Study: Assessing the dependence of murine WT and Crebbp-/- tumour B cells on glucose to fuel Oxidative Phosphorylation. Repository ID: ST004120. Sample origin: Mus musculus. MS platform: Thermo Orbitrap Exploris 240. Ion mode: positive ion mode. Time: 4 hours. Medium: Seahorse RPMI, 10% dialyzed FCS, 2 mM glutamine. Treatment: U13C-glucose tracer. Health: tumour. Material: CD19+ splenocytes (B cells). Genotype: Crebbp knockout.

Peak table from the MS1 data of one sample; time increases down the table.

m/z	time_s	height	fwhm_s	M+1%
212.936	913	5.8e5	13	-
842.804	913	4.8e5	20	16
769.812	913	4.5e5	18	19
658.775	913	3.9e5	11	-
592.805	913	3.7e5	11	-
106.972	913	3.3e5	14	-
720.776	913	3.2e5	9	-
789.821	913	2.3e5	7	-
581.838	913	2.2e5	5	-
791.795	913	2.2e5	6	-
354.896	913	1.8e5	10	-
833.786	913	1.8e5	10	-
875.776	913	1.5e5	11	-
686.332	913	1.1e5	5	-
742.758	913	9.9e4	9	-
675.341	913	9.6e4	11	-
594.834	913	8.4e4	6	-
603.820	913	8.0e4	16	-
790.324	913	7.4e4	10	-
731.754	913	7.2e4	16	-
250.949	913	6.6e4	8	-
226.992	913	6.4e4	13	-
75.201	913	6.0e4	10	-
550.838	913	5.7e4	14	-
102.974	913	5.7e4	10	-
837.718	913	5.5e4	14	-
633.350	913	5.0e4	11	-
197.115	913	4.7e4	14	-
186.957	913	4.6e4	10	-
778.831	914	8.8e5	10	10
358.919	914	5.5e5	12	-
758.821	914	4.7e5	12	20
727.821	914	4.5e5	14	18
685.830	914	4.0e5	9	11
782.776	914	3.4e5	11	-
643.839	914	2.7e5	12	39
705.839	914	2.2e5	10	-
895.786	914	1.8e5	18	28
420.867	914	1.7e5	10	-
623.829	914	1.7e5	11	-
665.821	914	1.6e5	9	-
166.975	914	1.5e5	21	-
663.848	914	1.4e5	12	-
844.776	914	1.4e5	15	-
539.847	914	1.2e5	8	-
728.323	914	1.1e5	11	71
739.314	914	1.0e5	8	-
697.323	914	9.8e4	12	-
678.771	914	8.6e4	5	-
497.856	914	8.2e4	7	-
813.776	914	7.9e4	13	-
85.221	914	5.4e4	6	-
317.916	914	5.0e4	7	-
130.958	915	3.9e5	14	-
760.794	915	3.5e5	12	-
780.803	915	2.8e5	20	-
717.834	915	2.2e5	10	55
601.848	915	2.1e5	9	-
168.951	915	1.8e5	9	-
550.870	915	1.4e5	12	-
759.323	915	1.3e5	7	74
122.058	915	1.1e5	10	-
802.785	915	9.2e4	15	-
531.832	915	8.0e4	8	-
528.856	915	7.9e4	10	-
854.797	915	6.0e4	17	-
234.967	915	5.8e4	9	-
561.829	915	5.6e4	15	-
655.332	915	5.3e4	12	-
332.869	915	5.2e4	12	-
292.876	915	5.2e4	9	-
832.815	915	4.7e4	7	-
128.962	916	9.7e4	7	-
252.025	916	7.6e4	15	-
271.188	916	7.1e4	17	-
173.078	916	4.7e4	19	-
717.332	917	9.2e4	14	-
865.287	917	8.4e4	17	-
72.081	917	5.0e4	180	-
885.296	918	1.0e5	6	-
128.934	918	8.4e4	14	-
866.758	918	5.3e4	17	-
203.085	919	1.1e5	26	-
122.006	922	6.0e4	12	-
777.799	924	8.1e4	5	-
892.781	924	6.6e4	4	-
819.790	924	6.2e4	6	-
830.781	924	5.8e4	4	-
261.121	924	4.8e4	18	-
861.781	925	8.9e4	6	-
850.790	925	8.7e4	6	-
808.799	925	7.1e4	7	-
766.808	925	6.7e4	5	-
693.817	925	6.1e4	4	-
735.808	925	5.9e4	6	-
788.790	925	4.9e4	5	-
212.088	926	1.5e5	14	-
724.817	926	5.4e4	6	-
462.820	927	1.9e5	7	-
732.804	927	1.3e5	6	-
670.804	927	1.1e5	6	-
586.821	927	1.0e5	7	-
816.787	927	9.6e4	7	-
692.786	927	9.5e4	5	-
502.813	927	7.7e4	7	-
754.786	927	7.5e4	6	-
608.804	927	7.5e4	6	-
710.822	927	6.6e4	7	-
838.768	927	5.5e4	5	-
546.804	927	5.2e4	5	-
630.786	927	5.2e4	6	-
714.768	927	5.2e4	6	-
626.840	927	5.0e4	6	-
290.884	928	7.6e5	7	-
334.874	928	2.6e5	8	-
396.849	928	2.5e5	7	-
418.856	928	1.6e5	7	-
542.857	928	1.6e5	7	-
440.838	928	1.6e5	7	-
502.839	928	1.4e5	7	-
648.822	928	1.3e5	7	-
564.840	928	1.1e5	7	-
480.857	928	1.1e5	7	-
568.785	928	9.2e4	6	-
524.821	928	8.6e4	7	-
708.760	928	6.5e4	5	-
356.856	929	4.2e5	7	-
396.875	929	9.6e4	7	-
602.795	929	8.9e4	6	-
748.778	929	8.8e4	6	-
832.760	929	8.5e4	5	-
312.892	929	8.3e4	8	-
292.882	929	7.5e4	7	-
540.795	929	6.3e4	5	-
770.760	929	6.1e4	4	-
186.918	929	4.9e4	7	-
518.787	929	4.9e4	5	-
184.920	930	6.0e5	9	-
412.823	930	1.9e5	7	-
558.831	930	1.4e5	7	-
478.794	930	1.2e5	7	-
664.796	930	1.0e5	5	-
434.830	930	9.8e4	7	-
580.813	930	9.4e4	7	-
456.812	930	8.9e4	6	-
518.813	930	7.7e4	7	-
496.831	930	7.6e4	7	-
686.778	930	7.5e4	5	-
268.902	930	7.4e4	7	-
224.912	930	6.1e4	8	-
624.778	930	5.9e4	6	-
786.734	930	5.6e4	5	-
724.734	930	5.6e4	6	-
284.867	930	4.7e4	7	-
372.830	931	2.5e5	7	-
350.848	931	2.1e5	7	-
146.926	931	9.8e4	11	-
680.770	931	8.6e4	7	-
702.751	931	8.6e4	6	-
764.752	931	8.1e4	5	-
534.787	931	7.1e4	6	-
80.954	931	6.5e4	15	-
618.769	931	6.1e4	6	-
556.769	931	5.7e4	4	-
266.866	932	8.7e5	8	-
306.858	932	5.0e5	7	-
102.055	932	4.3e5	134	-
428.796	932	1.2e5	6	-
268.864	932	1.1e5	10	-
596.787	932	1.1e5	6	-
494.768	932	9.6e4	7	-
308.856	932	8.7e4	7	-
512.805	932	8.5e4	8	-
328.866	932	7.5e4	9	-
780.726	932	7.5e4	5	-
412.848	932	6.8e4	7	-
472.786	932	6.7e4	6	-
718.726	932	6.2e4	5	-
390.802	932	4.6e4	9	-
200.894	933	5.9e5	20	-
388.804	933	1.7e5	8	-
574.805	933	1.5e5	8	-
696.744	933	1.0e5	6	-
450.804	933	9.2e4	7	-
510.742	933	8.4e4	7	-
324.830	933	7.8e4	18	-
796.700	933	5.8e4	10	-
734.700	933	5.6e4	8	-
78.956	933	8.4e5	14	-
322.832	933	3.8e5	18	-
366.822	933	2.0e5	19	-
590.779	933	1.5e5	16	-
612.761	933	1.1e5	9	-
428.822	933	8.1e4	18	-
488.760	933	7.3e4	7	-
550.761	933	6.1e4	18	-
282.840	934	8.4e5	17	-
404.778	934	1.1e5	16	-
712.718	934	9.2e4	13	-
528.779	934	9.1e4	14	-
